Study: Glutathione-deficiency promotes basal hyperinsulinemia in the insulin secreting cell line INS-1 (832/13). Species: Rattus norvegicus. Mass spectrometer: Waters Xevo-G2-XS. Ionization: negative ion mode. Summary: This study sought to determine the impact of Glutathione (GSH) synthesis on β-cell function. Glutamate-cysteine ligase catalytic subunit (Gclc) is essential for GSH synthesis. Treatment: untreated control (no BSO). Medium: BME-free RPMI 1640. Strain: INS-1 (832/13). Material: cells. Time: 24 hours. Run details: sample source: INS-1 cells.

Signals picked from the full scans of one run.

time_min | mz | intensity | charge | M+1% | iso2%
0.56 | 328.166 | 2.3e4 | - | - | -
0.56 | 279.231 | 2.0e4 | - | - | -
0.56 | 235.074 | 1.0e4 | - | - | -
0.56 | 397.108 | 9.6e3 | - | - | -
0.56 | 797.510 | 9.1e3 | - | - | -
0.56 | 329.159 | 8.4e3 | - | - | -
0.56 | 139.039 | 8.3e3 | - | - | -
0.56 | 272.093 | 6.9e3 | - | - | -
0.56 | 809.507 | 6.3e3 | - | - | -
0.56 | 155.066 | 5.9e3 | - | - | -
0.56 | 663.571 | 5.8e3 | - | - | -
0.56 | 395.390 | 5.2e3 | - | - | -
0.56 | 615.352 | 6.2e4 | 1 | 34 | -
0.56 | 467.213 | 3.7e4 | - | - | -
0.56 | 661.555 | 3.4e4 | 1 | 39 | -
0.56 | 196.025 | 2.6e4 | - | - | -
0.56 | 457.248 | 2.0e4 | - | - | -
0.56 | 251.201 | 1.9e4 | - | - | -
0.56 | 653.300 | 1.7e4 | 1 | 38 | -
0.56 | 327.292 | 1.3e4 | - | - | -
0.56 | 593.160 | 8.0e3 | - | - | -
0.57 | 144.045 | 4.3e4 | 1 | 12 | -
0.57 | 489.275 | 2.4e4 | - | - | -
0.57 | 339.327 | 2.3e4 | 1 | 24 | -
0.57 | 317.249 | 1.6e4 | - | - | -
0.57 | 105.016 | 1.3e4 | - | - | -
0.57 | 1024.703 | 1.2e4 | 1 | 67 | 47
0.57 | 321.144 | 8.9e3 | - | - | -
0.57 | 353.340 | 6.2e3 | - | - | -
0.57 | 209.989 | 6.1e3 | - | - | -
0.57 | 565.309 | 6.1e3 | - | - | -
0.57 | 422.199 | 5.8e3 | - | - | -
0.57 | 313.148 | 5.5e4 | 1 | 16 | -
0.57 | 138.018 | 4.6e4 | - | - | -
0.57 | 429.078 | 4.1e4 | - | - | -
0.57 | 469.310 | 2.8e4 | - | - | -
0.57 | 154.946 | 2.3e4 | - | - | -
0.57 | 119.975 | 1.9e4 | - | - | -
0.57 | 136.015 | 1.7e4 | - | - | -
0.57 | 639.302 | 1.3e4 | - | - | -
0.57 | 998.686 | 1.2e4 | 1 | 62 | -
0.57 | 202.052 | 1.1e4 | - | - | -
0.57 | 1064.701 | 8.8e3 | 1 | 72 | -
0.57 | 353.194 | 8.7e3 | - | - | -
0.57 | 143.049 | 7.8e3 | - | - | -
0.57 | 437.398 | 5.2e3 | - | - | -
0.58 | 613.336 | 7.2e4 | 1 | 31 | -
0.58 | 249.151 | 6.7e4 | - | - | -
0.58 | 474.358 | 6.6e4 | 1 | 24 | -
0.58 | 415.253 | 4.1e4 | - | - | -
0.58 | 185.154 | 3.7e4 | 1 | 13 | -
0.58 | 470.326 | 3.2e4 | - | - | -
0.58 | 464.281 | 3.1e4 | - | - | -
0.58 | 440.282 | 2.9e4 | - | - | -
0.58 | 466.297 | 2.9e4 | - | - | -
0.58 | 499.308 | 2.9e4 | 1 | 34 | -
0.58 | 462.266 | 2.6e4 | - | - | -
0.58 | 135.044 | 2.3e4 | - | - | -
0.58 | 94.979 | 2.1e4 | - | - | -
0.58 | 1042.712 | 1.9e4 | - | - | -
0.58 | 1040.696 | 1.7e4 | - | - | -
0.58 | 493.229 | 1.5e4 | 1 | 33 | -
0.58 | 1038.685 | 1.3e4 | 1 | 58 | -
0.58 | 76.969 | 1.1e4 | - | - | -
0.58 | 501.133 | 1.1e4 | - | - | -
0.58 | 183.139 | 1.0e4 | - | - | -
0.58 | 196.992 | 7.6e3 | - | - | -
0.58 | 258.079 | 7.5e3 | - | - | -
0.58 | 119.015 | 7.0e3 | - | - | -
0.58 | 685.358 | 6.7e3 | - | - | -
0.58 | 350.144 | 5.1e3 | - | - | -
0.58 | 218.097 | 7.8e4 | - | - | -
0.58 | 366.150 | 6.6e4 | 1 | 24 | -
0.58 | 371.058 | 6.4e4 | 1 | 21 | -
0.58 | 412.250 | 4.0e4 | - | - | -
0.58 | 687.335 | 3.4e4 | 1 | 40 | 18
0.58 | 153.981 | 3.1e4 | - | - | -
0.58 | 436.248 | 2.5e4 | 1 | 29 | -
0.58 | 414.266 | 2.1e4 | - | - | -
0.58 | 541.318 | 1.9e4 | 1 | 33 | -
0.58 | 438.267 | 1.7e4 | - | - | -
0.58 | 332.674 | 1.6e4 | - | - | -
0.58 | 673.321 | 1.4e4 | 1 | 43 | -
0.58 | 271.225 | 1.4e4 | - | - | -
0.58 | 404.281 | 1.3e4 | - | - | -
0.58 | 427.262 | 1.3e4 | - | - | -
0.58 | 402.268 | 1.2e4 | - | - | -
0.58 | 461.245 | 9.1e3 | - | - | -
0.58 | 497.292 | 6.8e3 | - | - | -
0.59 | 359.294 | 4.1e4 | - | - | -
0.59 | 110.974 | 3.0e4 | - | - | -
0.59 | 376.251 | 2.9e4 | - | - | -
0.59 | 665.356 | 2.6e4 | 1 | 40 | -
0.59 | 348.222 | 2.4e4 | - | - | -
0.59 | 468.216 | 2.1e4 | - | - | -
0.59 | 318.152 | 1.9e4 | - | - | -
0.59 | 645.328 | 1.0e4 | 1 | 48 | -
0.59 | 637.325 | 9.1e3 | - | - | -
0.59 | 546.241 | 5.5e3 | - | - | -
0.60 | 337.309 | 7.7e4 | 1 | 21 | -
0.60 | 333.278 | 6.2e4 | - | - | -
0.60 | 334.204 | 5.8e4 | - | - | -
0.60 | 311.293 | 5.1e4 | 1 | 20 | -
0.60 | 829.500 | 4.8e4 | - | - | -
0.60 | 335.293 | 2.1e4 | - | - | -
0.60 | 193.087 | 1.8e4 | - | - | -
0.60 | 320.190 | 1.8e4 | - | - | -
0.60 | 873.568 | 1.7e4 | - | - | -
0.60 | 651.336 | 1.0e4 | 1 | 51 | -
0.60 | 860.559 | 1.0e4 | - | - | -
0.60 | 319.264 | 9.7e3 | - | - | -
0.60 | 853.505 | 7.9e3 | - | - | -
0.60 | 827.490 | 7.3e3 | - | - | -
0.60 | 785.530 | 7.8e4 | 1 | 35 | -
0.60 | 831.519 | 6.9e4 | 1 | 34 | -
0.60 | 767.766 | 6.8e4 | - | - | -
0.60 | 818.029 | 5.8e4 | - | - | -
0.60 | 307.264 | 5.5e4 | - | - | -
0.60 | 811.547 | 5.2e4 | 1 | 34 | -
0.60 | 787.455 | 4.4e4 | - | - | -
0.60 | 803.489 | 2.0e4 | - | - | -
0.60 | 813.472 | 1.2e4 | - | - | -
0.60 | 802.544 | 1.2e4 | - | - | -
0.60 | 893.533 | 7.3e3 | - | - | -
0.60 | 537.262 | 7.0e3 | - | - | -
0.60 | 467.262 | 6.9e3 | - | - | -
0.61 | 743.761 | 7.9e4 | - | - | -
0.61 | 755.487 | 6.4e4 | 1 | 42 | -
0.61 | 763.455 | 5.7e4 | - | - | -
0.61 | 779.488 | 5.5e4 | 1 | 46 | -
0.61 | 357.149 | 5.2e4 | 1 | 27 | -
0.61 | 284.574 | 3.8e4 | - | - | -
0.61 | 772.026 | 3.6e4 | - | - | -
0.61 | 729.469 | 3.4e4 | 1 | 30 | -
0.61 | 750.512 | 2.2e4 | 1 | 46 | -
0.61 | 691.458 | 1.9e4 | 1 | 30 | -
0.61 | 295.263 | 1.8e4 | - | - | -
0.61 | 470.207 | 1.2e4 | 1 | 43 | -
0.61 | 539.247 | 1.2e4 | - | - | -
0.61 | 737.440 | 9.7e3 | - | - | -
0.61 | 1147.755 | 9.4e3 | 1 | 65 | -
0.61 | 1169.742 | 8.1e3 | 1 | 64 | -
0.61 | 727.458 | 7.8e3 | - | - | -
0.61 | 1171.758 | 7.5e3 | 1 | 68 | -
0.61 | 814.490 | 7.5e3 | - | - | -
0.61 | 703.448 | 6.8e3 | - | - | -
0.61 | 1127.783 | 6.8e3 | - | - | -
0.61 | 705.465 | 6.7e3 | - | - | -
0.61 | 299.024 | 5.6e3 | - | - | -
0.61 | 291.231 | 5.5e3 | - | - | -
0.61 | 477.226 | 5.3e3 | - | - | -
0.61 | 267.231 | 6.3e4 | - | - | -
0.61 | 256.525 | 2.1e4 | - | - | -
0.61 | 713.437 | 1.8e4 | 1 | 60 | -
0.61 | 242.222 | 1.6e4 | - | - | -
0.61 | 1125.774 | 1.5e4 | - | - | -
0.61 | 609.483 | 1.5e4 | 1 | 30 | -
0.61 | 1123.757 | 1.4e4 | 1 | 62 | -
0.61 | 1121.743 | 1.3e4 | 1 | 55 | -
0.61 | 633.483 | 1.3e4 | 1 | 50 | -
0.61 | 279.536 | 1.1e4 | - | - | -
0.61 | 1098.743 | 1.1e4 | 1 | 108 | -
0.61 | 1145.749 | 1.0e4 | - | - | -
0.61 | 1095.723 | 9.7e3 | - | - | -
0.61 | 1073.739 | 9.4e3 | 1 | 70 | -
0.61 | 1075.757 | 8.9e3 | - | - | -
0.61 | 476.219 | 7.8e3 | - | - | -
0.61 | 631.472 | 7.5e3 | - | - | -
0.61 | 1143.729 | 7.2e3 | 1 | 71 | -
0.61 | 1101.780 | 7.1e3 | - | - | -
0.61 | 1051.753 | 7.1e3 | - | - | -
0.61 | 1119.728 | 6.7e3 | - | - | -
0.61 | 1049.738 | 6.5e3 | 1 | 72 | -
0.61 | 397.331 | 6.0e3 | - | - | -
0.61 | 653.456 | 5.8e3 | - | - | -
0.62 | 587.501 | 2.9e4 | 1 | 35 | -
0.62 | 904.496 | 2.5e4 | 1 | 59 | 29
0.62 | 581.455 | 1.6e4 | 1 | 36 | -
0.62 | 368.241 | 1.6e4 | - | - | -
0.62 | 242.219 | 1.4e4 | - | - | -
0.62 | 583.467 | 1.4e4 | - | - | -
0.62 | 605.455 | 1.3e4 | - | - | -
0.62 | 663.537 | 1.3e4 | - | - | -
0.62 | 880.498 | 1.0e4 | 1 | 55 | -
0.62 | 607.469 | 9.8e3 | 1 | 39 | -
0.62 | 856.502 | 9.7e3 | - | - | -
0.62 | 586.486 | 9.5e3 | - | - | -
0.62 | 902.479 | 8.6e3 | - | - | -
0.62 | 878.485 | 7.8e3 | - | - | -
0.62 | 366.223 | 7.2e3 | - | - | -
0.62 | 854.489 | 7.0e3 | - | - | -
0.62 | 412.208 | 5.3e3 | - | - | -
0.62 | 561.485 | 7.9e4 | 1 | 36 | 7
0.62 | 228.202 | 6.3e4 | - | - | -
0.62 | 559.469 | 3.9e4 | 1 | 35 | -
0.62 | 589.515 | 3.2e4 | 1 | 38 | -
0.62 | 586.492 | 8.8e3 | - | - | -
0.62 | 876.468 | 6.6e3 | 1 | 61 | -
0.63 | 180.033 | 1.9e4 | - | - | -
0.64 | 146.964 | 1.0e4 | - | - | -
